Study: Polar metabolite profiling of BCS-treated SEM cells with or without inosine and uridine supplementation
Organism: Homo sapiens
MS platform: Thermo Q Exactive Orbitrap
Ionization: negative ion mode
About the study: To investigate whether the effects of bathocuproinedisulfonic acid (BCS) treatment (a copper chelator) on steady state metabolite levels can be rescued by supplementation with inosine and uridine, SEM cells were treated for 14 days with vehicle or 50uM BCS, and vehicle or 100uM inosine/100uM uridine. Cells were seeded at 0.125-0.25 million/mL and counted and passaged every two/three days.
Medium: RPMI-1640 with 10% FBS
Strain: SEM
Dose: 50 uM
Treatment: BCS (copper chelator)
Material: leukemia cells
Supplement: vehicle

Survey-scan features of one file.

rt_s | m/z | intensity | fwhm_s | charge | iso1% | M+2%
766 | 136.005 | 5.0e4 | 37 | - | - | -
766 | 213.005 | 4.0e4 | 13 | - | - | -
766 | 161.037 | 3.4e4 | 41 | - | - | -
766 | 329.855 | 3.3e4 | 19 | - | - | -
767 | 128.037 | 9.5e5 | 16 | - | - | -
767 | 187.967 | 8.2e5 | 17 | 1 | 4 | 6
767 | 143.977 | 3.9e5 | 17 | - | - | -
767 | 243.015 | 5.0e4 | 40 | - | - | -
767 | 357.010 | 4.0e4 | 8 | - | - | -
768 | 157.027 | 4.5e4 | 55 | - | - | -
768 | 265.056 | 4.2e4 | 16 | - | - | -
768 | 299.880 | 2.6e4 | 14 | - | - | -
769 | 72.993 | 1.0e5 | 26 | - | - | -
769 | 113.979 | 5.0e4 | 16 | - | - | -
769 | 490.874 | 4.6e4 | 24 | - | - | -
769 | 185.119 | 3.6e4 | 8 | - | - | -
769 | 159.067 | 3.1e4 | 34 | - | - | -
769 | 138.972 | 3.1e4 | 29 | - | - | -
769 | 207.030 | 2.4e4 | 11 | - | - | -
770 | 99.009 | 6.1e5 | 13 | - | - | -
770 | 87.009 | 4.7e5 | 31 | - | - | -
770 | 591.085 | 7.0e4 | 24 | - | - | -
770 | 351.021 | 3.6e4 | 12 | - | - | -
770 | 375.057 | 3.6e4 | 8 | - | - | -
770 | 182.995 | 3.2e4 | 14 | - | - | -
770 | 659.093 | 3.0e4 | 7 | - | - | -
772 | 146.019 | 6.7e4 | 30 | - | - | -
772 | 327.857 | 4.3e4 | 22 | - | - | -
773 | 307.031 | 4.1e5 | 16 | 1 | 12 | -
773 | 293.051 | 5.7e4 | 38 | - | - | -
773 | 403.052 | 4.2e4 | 51 | - | - | -
773 | 246.953 | 4.2e4 | 23 | - | - | -
773 | 415.052 | 4.0e4 | 14 | - | - | -
773 | 398.967 | 3.4e4 | 11 | - | - | -
774 | 207.015 | 6.2e5 | 5 | - | - | -
774 | 407.027 | 3.3e5 | 5 | - | - | -
774 | 790.941 | 2.1e5 | 6 | - | - | -
774 | 229.987 | 1.8e5 | 5 | - | - | -
774 | 394.992 | 1.6e5 | 89 | - | - | -
774 | 373.022 | 1.6e5 | 18 | - | - | -
774 | 350.975 | 1.6e5 | 5 | - | - | -
774 | 276.987 | 1.4e5 | 10 | - | - | -
774 | 394.938 | 1.4e5 | 71 | - | - | -
774 | 584.977 | 1.3e5 | 19 | - | - | -
774 | 72.993 | 1.2e5 | 17 | - | - | -
774 | 389.017 | 1.1e5 | 19 | - | - | -
774 | 175.036 | 8.9e4 | 12 | - | - | -
774 | 132.032 | 8.3e4 | 6 | - | - | -
774 | 361.023 | 7.2e4 | 8 | - | - | -
774 | 235.010 | 6.1e4 | 22 | - | - | -
774 | 98.743 | 5.0e4 | 72 | - | - | -
774 | 226.182 | 3.6e4 | 13 | - | - | -
774 | 221.155 | 3.4e4 | 6 | - | - | -
774 | 151.041 | 2.9e4 | 39 | - | - | -
774 | 395.177 | 2.8e4 | 8 | - | - | -
775 | 365.036 | 2.1e5 | 26 | 1 | 18 | -
775 | 372.026 | 4.1e4 | 13 | - | - | -
775 | 341.073 | 3.3e4 | 11 | - | - | -
775 | 102.028 | 2.6e4 | 10 | - | - | -
775 | 294.974 | 2.3e4 | 12 | - | - | -
777 | 145.016 | 1.2e6 | 35 | - | - | -
777 | 99.009 | 6.1e5 | 118 | 1 | 6 | -
777 | 117.021 | 4.8e5 | 29 | - | - | -
777 | 161.010 | 4.0e5 | 49 | - | - | -
777 | 292.978 | 1.6e5 | 17 | - | - | -
777 | 369.959 | 5.2e4 | 18 | - | - | -
777 | 186.989 | 4.9e4 | 25 | - | - | -
777 | 448.932 | 4.8e4 | 11 | - | - | -
777 | 224.907 | 3.4e4 | 6 | - | - | -
777 | 157.052 | 3.3e4 | 10 | - | - | -
778 | 115.005 | 9.1e5 | 40 | - | - | -
778 | 370.955 | 1.8e5 | 20 | - | - | -
778 | 170.995 | 6.1e4 | 46 | - | - | -
778 | 320.035 | 5.4e4 | 28 | - | - | -
778 | 142.016 | 5.2e4 | 56 | - | - | -
778 | 291.982 | 5.2e4 | 10 | - | - | -
778 | 520.062 | 5.0e4 | 36 | - | - | -
778 | 125.997 | 4.2e4 | 8 | - | - | -
778 | 311.880 | 3.8e4 | 23 | - | - | -
778 | 150.021 | 3.6e4 | 12 | - | - | -
779 | 112.042 | 4.0e4 | 14 | - | - | -
779 | 201.041 | 3.5e4 | 55 | - | - | -
779 | 160.026 | 3.3e4 | 13 | - | - | -
779 | 204.016 | 3.1e4 | 18 | - | - | -
779 | 290.968 | 2.8e4 | 7 | - | - | -
779 | 216.993 | 2.6e4 | 13 | - | - | -
779 | 289.056 | 2.5e4 | 13 | - | - | -
780 | 117.021 | 4.9e5 | 159 | - | - | -
780 | 129.009 | 5.3e4 | 16 | - | - | -
780 | 210.993 | 3.8e4 | 8 | - | - | -
780 | 128.984 | 3.6e4 | 14 | - | - | -
780 | 208.987 | 3.5e4 | 18 | - | - | -
780 | 363.021 | 3.4e4 | 16 | - | - | -
780 | 491.048 | 3.4e4 | 11 | - | - | -
780 | 429.058 | 3.4e4 | 10 | - | - | -
780 | 283.010 | 3.1e4 | 16 | - | - | -
780 | 125.037 | 2.7e4 | 8 | - | - | -
780 | 154.961 | 2.4e4 | 6 | - | - | -
781 | 319.031 | 3.8e5 | 29 | - | - | -
781 | 116.008 | 5.2e4 | 32 | - | - | -
781 | 537.054 | 3.4e4 | 22 | - | - | -
783 | 367.052 | 4.6e5 | 71 | 1 | 17 | -
783 | 323.062 | 2.6e4 | 8 | - | - | -
783 | 251.470 | 2.6e4 | 11 | - | - | -
783 | 162.014 | 2.5e4 | 6 | - | - | -
784 | 343.031 | 5.9e4 | 24 | - | - | -
784 | 221.155 | 2.7e4 | 5 | - | - | -
786 | 521.059 | 2.2e5 | 34 | 1 | 24 | -
786 | 373.041 | 1.7e5 | 20 | - | - | -
786 | 440.011 | 1.1e5 | 14 | 1 | 36 | -
786 | 467.067 | 4.4e4 | 65 | - | - | -
786 | 371.975 | 3.8e4 | 180 | - | - | -
786 | 237.004 | 3.6e4 | 19 | - | - | -
786 | 243.051 | 3.4e4 | 13 | - | - | -
787 | 240.052 | 5.0e5 | 14 | 1 | 13 | -
787 | 216.052 | 2.7e5 | 12 | - | - | -
787 | 418.030 | 2.2e5 | 13 | 1 | 17 | -
787 | 277.943 | 1.4e5 | 63 | - | - | -
787 | 424.036 | 7.9e4 | 12 | - | - | -
787 | 172.063 | 7.7e4 | 14 | - | - | -
787 | 358.018 | 7.6e4 | 7 | - | - | -
787 | 284.041 | 7.5e4 | 13 | - | - | -
787 | 277.020 | 4.8e4 | 22 | - | - | -
787 | 557.081 | 3.4e4 | 25 | - | - | -
789 | 342.044 | 4.9e5 | 14 | 1 | 11 | -
789 | 159.529 | 2.6e5 | 12 | - | - | -
789 | 345.058 | 1.6e5 | 16 | - | - | -
789 | 209.010 | 7.4e4 | 20 | - | - | -
789 | 179.000 | 6.4e4 | 24 | - | - | -
789 | 461.993 | 6.2e4 | 13 | - | - | -
789 | 685.099 | 3.7e4 | 11 | - | - | -
789 | 395.046 | 2.6e4 | 11 | - | - | -
789 | 495.063 | 2.2e4 | 7 | - | - | -
790 | 502.013 | 7.6e4 | 11 | - | - | -
790 | 523.075 | 6.5e4 | 16 | - | - | -
790 | 663.115 | 6.4e4 | 10 | - | - | -
790 | 425.038 | 4.9e4 | 23 | - | - | -
790 | 505.064 | 4.8e4 | 18 | - | - | -
790 | 243.015 | 3.5e4 | 58 | - | - | -
790 | 121.001 | 2.8e4 | 20 | - | - | -
791 | 419.047 | 4.1e5 | 19 | 1 | 20 | -
791 | 257.030 | 2.3e5 | 26 | - | - | -
791 | 435.078 | 2.3e5 | 41 | 1 | 28 | -
791 | 364.026 | 1.3e5 | 13 | - | - | -
791 | 239.020 | 6.2e4 | 25 | - | - | -
791 | 386.008 | 4.7e4 | 12 | - | - | -
791 | 196.062 | 3.7e4 | 12 | - | - | -
791 | 391.052 | 3.3e4 | 25 | - | - | -
791 | 263.041 | 3.3e4 | 7 | - | - | -
791 | 130.016 | 3.1e4 | 58 | - | - | -
791 | 314.006 | 2.9e4 | 12 | - | - | -
791 | 495.080 | 2.9e4 | 18 | - | - | -
791 | 180.031 | 2.8e4 | 52 | - | - | -
792 | 570.998 | 1.0e5 | 36 | - | - | -
792 | 175.018 | 6.3e4 | 13 | - | - | -
792 | 422.996 | 6.1e4 | 73 | - | - | -
792 | 189.956 | 4.6e4 | 22 | - | - | -
792 | 335.062 | 4.5e4 | 24 | - | - | -
792 | 374.044 | 3.9e4 | 19 | - | - | -
792 | 487.073 | 3.7e4 | 16 | - | - | -
792 | 130.089 | 3.7e4 | 35 | - | - | -
792 | 241.218 | 3.3e4 | 10 | - | - | -
792 | 355.052 | 3.1e4 | 18 | - | - | -
792 | 235.046 | 3.0e4 | 22 | - | - | -
792 | 138.972 | 2.4e4 | 8 | - | - | -
793 | 187.959 | 1.3e5 | 20 | - | - | -
793 | 635.093 | 6.6e4 | 14 | - | - | -
793 | 461.057 | 4.2e4 | 70 | - | - | -
793 | 363.996 | 2.6e4 | 18 | - | - | -
793 | 194.928 | 2.5e4 | 8 | - | - | -
795 | 231.948 | 1.1e6 | 19 | - | - | -
795 | 80.965 | 6.5e5 | 7 | - | - | -
795 | 390.981 | 1.8e5 | 58 | - | - | -
795 | 294.993 | 1.0e5 | 160 | - | - | -
795 | 394.944 | 5.8e4 | 11 | - | - | -
795 | 467.049 | 3.4e4 | 13 | - | - | -
795 | 415.052 | 3.2e4 | 14 | - | - | -
795 | 185.156 | 3.1e4 | 42 | - | - | -
795 | 201.982 | 3.0e4 | 36 | - | - | -
796 | 233.945 | 3.7e5 | 20 | 1 | 9 | -
796 | 382.965 | 9.4e4 | 260 | - | - | -
796 | 433.063 | 8.0e4 | 55 | - | - | -
796 | 175.019 | 7.4e4 | 18 | - | - | -
796 | 331.844 | 6.6e4 | 25 | - | - | -
796 | 533.078 | 5.4e4 | 26 | - | - | -
796 | 341.073 | 3.8e4 | 25 | - | - | -
796 | 157.052 | 3.1e4 | 31 | - | - | -
796 | 401.058 | 2.6e4 | 7 | - | - | -
797 | 275.041 | 8.5e5 | 22 | 1 | 10 | -
797 | 212.975 | 3.9e4 | 25 | - | - | -
797 | 437.057 | 3.4e4 | 45 | - | - | -
797 | 99.020 | 2.8e4 | 10 | - | - | -
797 | 715.944 | 2.6e4 | 14 | - | - | -
797 | 167.995 | 2.5e4 | 16 | - | - | -
797 | 365.975 | 2.4e4 | 19 | - | - | -
797 | 269.212 | 2.4e4 | 12 | - | - | -
797 | 341.109 | 2.3e4 | 19 | - | - | -
797 | 561.074 | 1.9e4 | 10 | - | - | -
798 | 128.037 | 8.6e5 | 14 | - | - | -
798 | 87.009 | 4.7e5 | 42 | - | - | -
